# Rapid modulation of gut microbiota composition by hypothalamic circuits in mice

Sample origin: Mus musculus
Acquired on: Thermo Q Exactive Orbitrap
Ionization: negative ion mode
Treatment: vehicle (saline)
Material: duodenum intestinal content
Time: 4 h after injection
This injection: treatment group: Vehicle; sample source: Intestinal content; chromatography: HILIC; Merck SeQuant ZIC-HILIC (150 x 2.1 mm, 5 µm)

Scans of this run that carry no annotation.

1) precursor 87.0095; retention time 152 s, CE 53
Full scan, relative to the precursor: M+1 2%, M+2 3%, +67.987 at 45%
(87.010 999),
(73.614 227),
(68.894 204),
(56.412 177),
(60.580 172),
(51.202 159)

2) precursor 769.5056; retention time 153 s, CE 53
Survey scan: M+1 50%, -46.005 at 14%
(78.960 999),
(769.507 925),
(279.233 715),
(235.081 89),
(118.942 87),
(239.134 79),
(281.801 76),
(98.929 72)

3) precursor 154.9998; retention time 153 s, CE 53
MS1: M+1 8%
(55.019 999),
(155.000 328),
(91.994 231),
(91.989 199),
(62.090 163)

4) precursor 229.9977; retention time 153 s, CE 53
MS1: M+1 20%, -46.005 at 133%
(68.996 999),
(69.999 294),
(113.990 199),
(91.989 131),
(112.987 122),
(183.993 98),
(91.994 85),
(58.974 74),
(147.836 72)

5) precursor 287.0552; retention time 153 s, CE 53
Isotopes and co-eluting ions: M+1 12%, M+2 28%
(119.038 999),
(261.191 439),
(110.092 358),
(201.032 339)

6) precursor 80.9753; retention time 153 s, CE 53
(80.966 999),
(80.187 293)

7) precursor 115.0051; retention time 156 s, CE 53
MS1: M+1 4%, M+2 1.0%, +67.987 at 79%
(73.030 999),
(99.010 86)

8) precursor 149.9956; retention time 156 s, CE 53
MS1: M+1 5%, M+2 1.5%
(91.990 999),
(149.996 989),
(106.006 659),
(79.870 259),
(50.964 178)

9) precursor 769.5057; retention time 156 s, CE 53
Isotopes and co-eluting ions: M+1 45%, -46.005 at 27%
(78.959 999),
(281.249 482),
(279.233 417),
(91.989 135),
(152.997 54),
(280.237 50),
(91.995 48)

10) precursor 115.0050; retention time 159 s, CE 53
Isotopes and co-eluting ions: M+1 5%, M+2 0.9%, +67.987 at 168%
(71.014 999),
(91.994 183),
(115.005 158),
(52.046 51),
(102.855 51)

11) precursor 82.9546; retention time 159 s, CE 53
(82.955 999),
(66.959 155)

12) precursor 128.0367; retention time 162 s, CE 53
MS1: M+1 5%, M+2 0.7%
(128.037 999),
(82.030 22),
(91.990 18),
(57.976 10),
(57.990 7)

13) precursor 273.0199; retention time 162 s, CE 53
(134.039 999),
(133.031 688),
(178.028 658),
(193.052 541),
(149.062 223),
(68.996 219),
(96.961 160),
(137.026 118),
(79.958 109),
(89.025 72),
(106.044 58),
(139.041 48),
(84.952 43),
(112.987 43)

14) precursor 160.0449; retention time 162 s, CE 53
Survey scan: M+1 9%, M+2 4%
(74.025 999),
(91.990 979),
(116.036 769),
(68.025 687),
(81.960 687),
(64.889 595)

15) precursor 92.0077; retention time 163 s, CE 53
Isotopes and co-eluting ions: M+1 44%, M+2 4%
(75.619 999),
(89.724 935),
(51.239 776)

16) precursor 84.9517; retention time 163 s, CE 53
(84.952 999),
(68.956 180),
(78.105 12),
(80.518 11)

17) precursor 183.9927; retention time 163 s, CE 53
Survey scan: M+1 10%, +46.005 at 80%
(68.996 999),
(69.999 576),
(113.990 267),
(112.987 140),
(107.041 88),
(88.076 71)

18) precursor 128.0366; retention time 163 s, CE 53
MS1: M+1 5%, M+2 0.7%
(84.944 999),
(91.990 254),
(95.736 231),
(113.733 229),
(118.465 218),
(123.248 207)

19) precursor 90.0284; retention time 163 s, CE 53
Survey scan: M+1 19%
(90.029 999),
(55.750 110),
(70.527 107),
(53.968 106),
(62.820 100)

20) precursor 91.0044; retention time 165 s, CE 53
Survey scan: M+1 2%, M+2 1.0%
(86.426 999),
(70.864 895),
(55.384 728)

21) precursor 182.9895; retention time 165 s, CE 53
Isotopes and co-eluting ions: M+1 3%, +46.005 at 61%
(68.996 999),
(112.987 248)

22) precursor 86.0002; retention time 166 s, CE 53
(86.000 999),
(74.528 74),
(57.385 63),
(54.033 62),
(56.161 58)

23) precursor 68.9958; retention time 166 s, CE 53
(65.675 999),
(61.876 964),
(66.841 876)

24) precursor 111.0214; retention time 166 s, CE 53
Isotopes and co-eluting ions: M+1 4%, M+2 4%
(111.021 999),
(91.993 320),
(80.148 167),
(51.333 160),
(83.465 152)

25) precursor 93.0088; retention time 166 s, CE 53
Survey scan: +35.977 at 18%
(93.011 999),
(65.015 926),
(65.999 417),
(87.434 318),
(59.411 296),
(50.461 251)

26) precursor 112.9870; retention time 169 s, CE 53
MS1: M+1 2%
(68.996 999),
(112.987 40)

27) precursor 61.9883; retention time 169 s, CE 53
(61.988 999)

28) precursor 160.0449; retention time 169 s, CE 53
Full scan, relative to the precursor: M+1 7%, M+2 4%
(91.991 999),
(81.131 602),
(123.256 599),
(90.882 552),
(84.513 479)

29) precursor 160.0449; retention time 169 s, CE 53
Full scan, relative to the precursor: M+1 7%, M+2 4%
(91.991 999),
(86.237 463),
(83.106 453),
(86.809 441),
(77.982 427),
(116.417 421),
(65.725 402),
(59.131 400),
(55.090 390),
(62.371 379),
(54.316 341)

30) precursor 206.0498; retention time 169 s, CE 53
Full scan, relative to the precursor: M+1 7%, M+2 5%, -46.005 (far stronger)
(160.045 999),
(91.988 245),
(91.994 226),
(73.012 127)

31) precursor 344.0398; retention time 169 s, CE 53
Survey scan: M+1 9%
(68.996 999),
(112.987 180),
(160.045 154),
(91.991 71),
(305.939 65),
(109.949 50)

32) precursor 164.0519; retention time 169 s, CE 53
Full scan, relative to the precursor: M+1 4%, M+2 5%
(128.037 999),
(91.993 224),
(105.053 179),
(91.989 174),
(113.155 170),
(81.869 160)

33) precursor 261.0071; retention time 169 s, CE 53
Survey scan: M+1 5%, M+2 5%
(151.041 999),
(109.031 626),
(111.011 195),
(124.018 190),
(181.052 186),
(108.023 167),
(123.011 153),
(261.009 101),
(91.993 92),
(135.034 77),
(60.042 60),
(61.988 59)

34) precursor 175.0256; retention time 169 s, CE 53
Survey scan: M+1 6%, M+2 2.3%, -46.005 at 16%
(91.993 999),
(86.002 497),
(69.966 235),
(53.041 223)

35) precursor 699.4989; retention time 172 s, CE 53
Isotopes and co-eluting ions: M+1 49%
(78.960 999),
(699.499 302),
(279.234 175),
(255.233 135),
(105.046 77),
(71.937 73),
(66.902 73),
(135.870 65)

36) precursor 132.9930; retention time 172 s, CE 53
(68.996 999),
(91.991 341),
(112.987 170),
(115.005 140)

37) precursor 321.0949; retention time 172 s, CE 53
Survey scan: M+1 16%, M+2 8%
(160.045 999),
(91.994 689),
(91.988 573),
(277.948 297),
(240.198 285),
(125.157 254),
(169.119 245),
(72.933 235)

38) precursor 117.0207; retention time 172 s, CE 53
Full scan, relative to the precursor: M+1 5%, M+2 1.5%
(91.992 999),
(59.014 666),
(72.993 600),
(101.972 241)

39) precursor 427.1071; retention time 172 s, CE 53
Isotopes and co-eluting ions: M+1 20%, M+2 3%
(79.958 999),
(347.151 678),
(427.110 627),
(122.039 410),
(147.047 347),
(165.057 285),
(91.992 281),
(93.036 227),
(121.031 214),
(119.052 185),
(179.073 176),
(80.966 157),
(222.981 140),
(156.966 125),
(90.010 119),
(63.070 96)

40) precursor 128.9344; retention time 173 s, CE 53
(84.944 999),
(91.991 514),
(83.087 345),
(72.993 304)

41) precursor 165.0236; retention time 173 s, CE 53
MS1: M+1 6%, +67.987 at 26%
(80.966 999),
(79.958 155),
(91.991 145),
(69.976 87),
(98.118 68),
(73.923 65),
(64.028 64)

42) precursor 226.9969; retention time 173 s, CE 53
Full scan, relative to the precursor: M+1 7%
(91.991 999),
(142.602 470),
(59.757 463),
(151.892 457),
(94.730 426),
(58.073 409),
(56.179 403),
(86.692 401)

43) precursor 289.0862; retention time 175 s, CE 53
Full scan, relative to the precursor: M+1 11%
(112.123 999),
(219.132 894),
(76.336 891),
(278.363 869),
(74.266 863),
(143.735 856),
(65.490 815),
(119.531 801),
(53.876 788),
(136.910 783)

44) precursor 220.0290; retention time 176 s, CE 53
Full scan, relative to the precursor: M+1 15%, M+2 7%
(91.991 999),
(121.168 518),
(62.057 463),
(112.045 452),
(53.136 408)

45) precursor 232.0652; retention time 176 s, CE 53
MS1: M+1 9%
(79.958 999),
(80.966 234),
(232.066 137),
(91.991 120),
(147.037 107)

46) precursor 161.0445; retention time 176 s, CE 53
(91.990 999),
(161.048 372),
(91.995 249),
(125.958 215),
(61.925 204)

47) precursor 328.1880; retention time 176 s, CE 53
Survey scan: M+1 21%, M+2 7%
(91.993 999),
(91.988 668),
(101.120 421),
(89.762 403),
(75.705 366),
(53.758 359)

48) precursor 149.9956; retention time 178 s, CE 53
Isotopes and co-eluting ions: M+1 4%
(149.996 999),
(124.988 404),
(144.931 375),
(108.117 342)

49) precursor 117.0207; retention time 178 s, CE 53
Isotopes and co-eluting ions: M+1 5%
(73.030 999),
(117.021 205),
(99.010 88),
(91.990 43)

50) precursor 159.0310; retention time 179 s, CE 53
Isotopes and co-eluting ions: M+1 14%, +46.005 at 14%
(57.035 999),
(91.990 478),
(117.803 367),
(77.137 363),
(80.463 347),
(69.035 299)

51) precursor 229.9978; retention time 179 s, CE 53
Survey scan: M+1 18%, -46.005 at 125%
(68.996 999),
(91.990 287),
(69.999 266),
(113.990 124),
(112.987 102),
(50.962 55),
(50.937 48)

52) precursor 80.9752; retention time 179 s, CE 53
(57.963 999),
(55.854 954),
(51.115 909),
(55.215 763)

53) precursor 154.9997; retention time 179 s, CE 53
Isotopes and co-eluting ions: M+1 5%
(55.019 999),
(91.991 581),
(155.000 453),
(119.140 284)

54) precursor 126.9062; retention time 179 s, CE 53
(126.907 999),
(82.947 213),
(53.889 26),
(51.391 25),
(57.589 24),
(55.013 23)

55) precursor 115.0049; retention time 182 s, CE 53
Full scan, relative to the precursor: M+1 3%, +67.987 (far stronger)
(71.014 999),
(68.996 654),
(91.989 440),
(110.146 363)

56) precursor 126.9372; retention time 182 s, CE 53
(82.947 999),
(91.989 823),
(121.844 242),
(74.102 194)

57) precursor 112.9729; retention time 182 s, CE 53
(68.996 999),
(81.954 157),
(112.973 141),
(97.949 40)

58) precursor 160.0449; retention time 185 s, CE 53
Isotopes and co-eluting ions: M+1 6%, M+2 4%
(122.923 999),
(70.535 983),
(106.331 860),
(91.990 847),
(72.640 754),
(69.542 705)

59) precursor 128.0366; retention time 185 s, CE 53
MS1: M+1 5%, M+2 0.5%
(128.037 999),
(62.566 58),
(88.850 51),
(50.048 47)

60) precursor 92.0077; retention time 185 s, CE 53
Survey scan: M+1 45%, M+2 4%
(82.487 999),
(76.383 934),
(76.737 822)

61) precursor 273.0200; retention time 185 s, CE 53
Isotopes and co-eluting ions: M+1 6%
(68.996 999),
(89.025 213),
(112.987 138),
(70.049 109)

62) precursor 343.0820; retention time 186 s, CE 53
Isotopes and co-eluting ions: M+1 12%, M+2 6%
(79.958 999),
(110.977 958),
(91.990 220),
(95.954 159),
(314.388 149),
(282.186 140),
(228.290 139),
(61.005 131),
(225.752 131),
(76.006 118)

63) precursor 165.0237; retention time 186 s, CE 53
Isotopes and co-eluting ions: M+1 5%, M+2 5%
(68.996 999),
(91.993 480),
(82.962 431),
(54.926 356),
(76.097 346)
